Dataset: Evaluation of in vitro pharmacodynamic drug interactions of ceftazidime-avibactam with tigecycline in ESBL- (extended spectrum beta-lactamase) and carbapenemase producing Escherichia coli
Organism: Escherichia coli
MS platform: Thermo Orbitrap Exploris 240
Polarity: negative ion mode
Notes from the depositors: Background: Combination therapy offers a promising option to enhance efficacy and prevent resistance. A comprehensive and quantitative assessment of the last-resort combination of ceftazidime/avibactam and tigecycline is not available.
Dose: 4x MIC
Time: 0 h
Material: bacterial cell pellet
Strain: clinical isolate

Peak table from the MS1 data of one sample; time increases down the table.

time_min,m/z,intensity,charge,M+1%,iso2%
7.15,119.0729,3.1e6,-,-,-
7.15,60.0172,2.8e6,-,-,-
7.16,61.9884,6.3e6,-,-,-
7.17,60.0173,2.6e6,-,-,-
7.24,61.9884,6.5e6,-,-,-
7.25,119.0729,3.8e6,-,-,-
7.25,141.0171,2.9e6,1,4,-
7.26,201.0256,3.9e6,1,11,15
7.28,197.8081,3.9e6,1,2,44
7.29,195.8110,3.2e6,1,2,-
7.29,60.0172,2.8e6,-,-,-
7.31,170.8334,2.3e7,1,5,54
7.31,168.8364,1.5e7,-,-,-
7.31,174.8291,4.4e6,-,-,-
7.32,209.9491,3.9e6,1,13,15
7.33,163.8405,5.6e6,-,-,-
7.33,165.8375,5.2e6,-,-,-
7.34,182.9302,9.6e6,1,11,42
7.34,155.9113,9.1e6,1,0,84
7.34,162.8426,3.3e6,-,-,-
7.34,61.9884,3.2e6,-,-,-
7.38,60.0172,2.5e6,-,-,-
7.40,130.8894,4.7e6,1,12,37
7.40,128.8923,4.2e6,-,-,-
7.52,208.9348,2.5e6,-,-,-
7.53,186.0869,1.4e7,1,3,-
7.53,170.8334,6.9e6,-,-,-
7.54,61.9884,4.3e6,-,-,-
7.55,128.0355,5.2e6,1,6,-
7.56,61.9884,4.2e6,-,-,-
7.64,61.9884,4.1e6,-,-,-
7.66,155.9113,8.6e6,1,13,1
7.68,170.8334,9.1e6,1,5,8
7.68,168.8364,5.9e6,-,-,-
7.68,160.8422,4.0e6,-,-,-
7.68,162.8393,4.0e6,-,-,-
7.69,60.0173,2.3e6,1,3,-
7.70,209.9492,5.1e6,1,11,12
7.71,182.9302,1.0e7,1,0,46
7.72,157.9085,7.2e6,1,11,25
7.72,60.0173,2.3e6,-,-,-
7.82,61.9884,3.8e6,-,-,-
7.85,61.9885,4.6e6,-,-,-
7.87,61.9884,5.6e6,-,-,-
7.87,117.0195,5.0e6,1,4,1
7.89,61.9884,5.9e6,-,-,-
7.91,61.9884,5.7e6,-,-,-
7.92,61.9884,5.8e6,-,-,-
7.92,117.0194,5.2e6,-,-,-
7.97,61.9884,5.5e6,-,-,-
7.99,182.9301,1.7e7,1,12,47
7.99,155.9113,8.6e6,1,13,89
7.99,165.8375,2.7e6,-,-,-
7.99,163.8405,2.6e6,-,-,-
8.00,209.9491,1.7e7,1,11,13
8.00,170.8334,7.6e6,1,5,48
8.00,168.8364,4.9e6,-,-,-
8.07,132.9465,2.6e6,1,3,25
8.08,60.0172,3.0e6,-,-,-
8.10,156.9910,8.4e7,1,0,7
8.10,352.9453,1.6e7,1,7,18
8.10,450.9223,1.1e7,1,10,25
8.10,254.9679,4.8e6,1,7,14
8.10,142.9753,4.6e6,1,4,7
8.10,548.8988,4.4e6,1,13,34
8.10,157.9943,3.6e6,1,20,7
8.14,60.0173,2.9e6,-,-,-
8.24,141.0170,4.2e6,-,-,-
8.26,60.0173,2.5e6,1,2,-
8.28,141.0171,4.3e6,-,-,-
8.35,60.0172,2.4e6,1,2,-
8.37,61.9884,2.5e6,-,-,-
8.37,60.0173,2.4e6,1,2,-
8.46,61.9884,2.8e6,-,-,-
8.47,141.0171,3.7e6,-,-,-
8.48,61.9884,2.8e6,-,-,-
8.48,60.0173,2.5e6,1,2,-
8.49,61.9884,2.7e6,-,-,-
8.52,60.0173,2.4e6,-,-,-
8.54,60.0172,2.4e6,1,2,-
8.56,60.0174,2.4e6,1,2,-
8.58,61.9884,3.0e6,-,-,-
8.64,61.9884,3.4e6,-,-,-
8.65,61.9884,3.5e6,-,-,-
8.66,60.0173,2.4e6,1,2,-
8.67,61.9884,3.6e6,-,-,-
8.68,60.0173,2.3e6,-,-,-
8.71,61.9884,3.8e6,-,-,-
8.73,141.0171,3.1e6,-,-,-
8.74,60.0173,2.4e6,1,2,-
8.75,61.9884,3.9e6,-,-,-
8.76,60.0173,2.3e6,1,2,-
8.77,141.0169,7.2e6,-,-,-
8.77,146.9661,2.5e6,-,-,-
8.78,61.9884,3.2e6,-,-,-
8.84,127.0014,1.4e7,1,4,-
8.84,373.0111,1.0e7,1,11,2
8.84,619.0194,4.1e6,1,17,-
8.84,701.0220,2.6e6,-,-,-
8.85,142.0203,1.6e7,1,2,-
8.85,455.0140,7.6e6,-,-,-
8.86,469.0295,1.3e8,1,13,-
8.86,551.0323,9.3e7,-,-,-
8.86,633.0350,5.0e7,-,-,-
8.86,715.0378,2.9e7,1,20,5
8.86,291.0076,7.5e6,1,10,-
8.86,61.2264,3.8e6,-,-,-
8.86,141.0134,3.6e6,-,-,-
8.86,838.0423,3.2e6,1,20,-
8.87,387.0267,1.9e8,1,11,2
8.87,223.0201,6.0e7,1,7,-
8.87,553.0372,3.8e6,-,-,-
8.88,305.0232,1.7e8,1,8,-
8.88,537.0167,5.9e6,-,-,-
8.89,141.0170,3.5e8,-,-,-
8.89,797.0409,1.1e7,1,23,9
8.89,634.0383,8.2e6,-,-,-
8.89,879.0437,4.9e6,1,28,-
8.91,552.0357,1.3e7,-,-,-
8.91,143.0212,3.1e6,-,-,-
8.92,471.0340,3.8e6,1,15,-
8.98,141.0171,3.1e8,-,-,-
8.99,174.0507,2.4e6,-,-,-
9.03,60.0172,3.4e6,-,-,-
9.09,60.0173,3.4e6,-,-,-
9.11,141.0171,1.6e8,1,0,-
9.13,61.0181,2.3e6,-,-,-
9.15,204.0676,6.2e6,-,-,-
9.15,122.0645,3.9e6,-,-,-
9.24,60.0172,3.3e6,-,-,-
9.26,265.0751,2.4e6,1,9,5
9.30,221.0309,2.5e6,1,7,-
9.34,60.0173,3.1e6,-,-,-
9.38,141.0171,4.7e7,-,-,-
9.38,60.0173,2.8e6,-,-,-
9.44,60.0174,2.9e6,-,-,-
9.44,61.9884,2.7e6,-,-,-
9.49,141.0171,3.5e7,-,-,-
9.54,61.9884,3.7e6,-,-,-
9.56,146.9661,3.2e6,-,-,-
9.59,60.0173,2.8e6,-,-,-
9.61,60.0173,2.9e6,-,-,-
9.67,61.9884,3.9e6,-,-,-
9.74,146.9661,5.4e6,-,-,-
9.76,61.9884,4.7e6,-,-,-
9.78,146.9661,5.7e6,-,-,-
9.78,61.9884,5.4e6,-,-,-
9.83,141.0171,1.7e7,-,-,-
9.83,61.9884,4.8e6,-,-,-
9.85,60.0173,2.8e6,-,-,-
9.88,61.9884,4.5e6,-,-,-
9.91,60.0173,2.6e6,1,2,-
9.95,60.0172,2.7e6,-,-,-
10.02,61.9884,4.3e6,-,-,-
10.03,60.0173,2.7e6,-,-,-
10.09,61.9884,4.9e6,-,-,-
10.12,108.0425,3.7e6,-,-,-
10.16,193.0201,2.6e6,-,-,-
10.17,108.0425,5.4e6,-,-,-
10.19,61.9884,5.2e6,1,0,-
10.22,60.0172,2.7e6,1,2,-
10.27,61.9884,4.8e6,-,-,-
10.28,60.0173,2.4e6,1,3,-
10.31,61.9884,4.9e6,-,-,-
10.34,141.0171,9.4e6,-,-,-
10.35,61.9884,5.1e6,-,-,-
10.35,60.0172,2.4e6,1,3,-
10.36,60.0173,2.6e6,1,2,-
10.40,61.9884,5.0e6,-,-,-
10.41,141.0171,8.8e6,1,4,-
10.43,146.9661,2.6e6,1,0,-
10.48,61.9884,5.3e6,-,-,-
10.49,60.0173,2.5e6,-,-,-
10.52,60.0173,2.6e6,1,2,-
10.61,61.9884,5.2e6,-,-,-
10.66,61.9884,4.9e6,-,-,-
10.69,61.9884,5.1e6,1,0,-
10.73,61.9884,5.3e6,-,-,-
10.77,60.0173,2.5e6,1,2,-
10.79,141.0170,6.6e6,-,-,-
10.79,61.9884,5.1e6,-,-,-
10.79,60.0173,2.5e6,1,2,-
10.83,60.0173,2.6e6,-,-,-
10.85,60.0173,2.5e6,1,2,-
10.90,61.9884,5.2e6,-,-,-
10.91,60.0173,2.7e6,-,-,-
10.95,141.0170,6.0e6,-,-,-
10.96,61.9884,5.6e6,-,-,-
10.96,60.0173,2.4e6,1,2,-
10.98,60.0172,2.5e6,1,2,-
11.00,60.0173,2.6e6,-,-,-
11.01,61.9884,5.4e6,1,0,-
11.03,60.0172,2.5e6,-,-,-
11.10,61.9884,5.3e6,-,-,-
11.15,61.9884,5.5e6,-,-,-
11.15,141.0170,5.2e6,-,-,-
11.27,306.0766,4.0e7,1,11,4
11.27,346.0561,1.9e7,1,10,1
11.28,61.0181,2.3e6,1,3,-
11.31,61.9884,4.8e6,-,-,-
